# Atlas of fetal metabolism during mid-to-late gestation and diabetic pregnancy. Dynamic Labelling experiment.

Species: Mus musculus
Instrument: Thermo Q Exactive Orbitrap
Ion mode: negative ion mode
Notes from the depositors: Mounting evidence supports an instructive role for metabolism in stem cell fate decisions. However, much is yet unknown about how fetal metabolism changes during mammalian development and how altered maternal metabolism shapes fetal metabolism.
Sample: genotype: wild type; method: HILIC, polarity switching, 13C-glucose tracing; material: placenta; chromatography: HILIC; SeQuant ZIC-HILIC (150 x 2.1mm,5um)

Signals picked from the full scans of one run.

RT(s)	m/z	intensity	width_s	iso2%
193	279.0665	4.9e4	30	-
193	203.0310	4.2e4	23	-
197	190.0705	1.9e5	54	-
197	135.0434	1.0e5	26	-
197	270.9741	7.4e4	36	-
197	149.0452	6.7e4	30	-
197	151.0108	6.3e4	13	-
197	350.8683	5.9e4	46	-
197	148.0499	5.3e4	23	-
197	130.0396	4.5e4	72	-
197	150.0655	3.8e4	82	-
197	124.0500	2.2e4	30	-
197	521.9545	2.2e4	16	-
200	89.0176	2.0e5	33	-
200	89.0165	9.6e4	30	-
200	201.0559	7.8e4	36	-
200	351.1309	4.4e4	13	-
200	481.9623	4.1e4	16	-
200	213.0630	3.8e4	33	-
200	167.0158	2.1e4	26	-
203	90.0172	1.3e5	63	-
203	288.0700	9.5e4	30	-
203	310.8760	6.7e4	66	-
203	192.0642	6.4e4	40	-
203	235.0809	3.2e4	49	-
203	253.0850	2.4e4	149	-
203	159.0282	2.4e4	46	-
203	220.9347	2.3e4	113	-
207	89.0319	1.9e5	26	-
207	71.0123	1.6e5	33	-
207	192.0571	7.5e4	30	-
207	244.9044	6.8e4	95	-
207	266.0880	6.3e4	33	-
207	416.8398	4.7e4	117	-
207	276.0839	4.1e4	23	-
207	167.0521	3.2e4	210	-
207	250.0368	3.0e4	20	-
207	237.0868	2.4e4	36	-
207	139.0496	2.3e4	61	-
207	456.8322	2.1e4	110	-
210	192.9965	5.6e4	33	-
210	207.0857	4.7e4	33	-
210	356.1190	2.5e4	20	-
210	154.0492	2.4e4	40	-
213	115.0188	1.7e5	30	-
213	89.0314	1.7e5	33	-
213	89.0285	1.7e5	23	-
213	129.0151	5.5e4	33	-
213	145.0125	5.3e4	26	-
213	359.1228	4.8e4	53	-
213	364.1052	3.6e4	33	-
213	114.0226	3.4e4	30	-
213	118.0290	3.4e4	23	-
213	288.9846	3.2e4	30	-
213	177.0903	2.8e4	20	-
213	246.0557	2.8e4	61	-
213	312.1706	2.3e4	233	-
213	258.0772	1.8e4	33	-
217	199.0361	1.7e5	50	-
217	73.0279	1.2e5	43	-
217	92.0425	5.5e4	30	-
217	265.1467	5.3e4	183	-
217	302.0647	5.1e4	30	-
217	350.1075	4.2e4	43	-
217	155.1060	2.5e4	23	-
220	199.0143	5.1e4	20	-
220	223.0380	4.7e4	30	-
220	251.0772	4.4e4	42	-
220	180.9245	3.5e4	49	-
220	317.1239	2.8e4	46	-
223	177.0323	1.7e5	23	-
223	217.0510	1.0e5	17	-
223	143.0445	7.3e4	26	-
223	246.8966	5.3e4	39	-
223	328.0436	5.0e4	33	-
223	198.9528	2.6e4	130	-
223	152.0700	2.3e4	142	-
223	248.8936	1.8e4	35	-
226	173.9826	1.5e5	19	-
226	360.0697	1.0e5	23	-
226	218.1019	6.7e4	35	-
226	164.0563	6.0e4	26	-
226	106.9793	4.8e4	19	-
226	213.9752	3.5e4	19	-
226	226.0818	3.3e4	26	-
226	308.1238	3.2e4	19	-
226	279.9472	3.1e4	16	-
226	153.0001	2.9e4	19	-
226	187.0233	2.2e4	13	-
226	276.0168	2.1e4	13	-
226	202.0708	1.7e4	16	-
226	144.1013	1.3e4	13	-
226	278.2473	8.3e3	16	-
230	204.0626	1.1e5	10	-
230	306.0565	9.1e4	10	-
230	236.9785	7.4e4	13	-
230	159.0759	6.9e4	16	-
230	219.0760	5.7e4	39	-
230	222.0287	4.9e4	23	-
230	209.0892	2.9e4	51	-
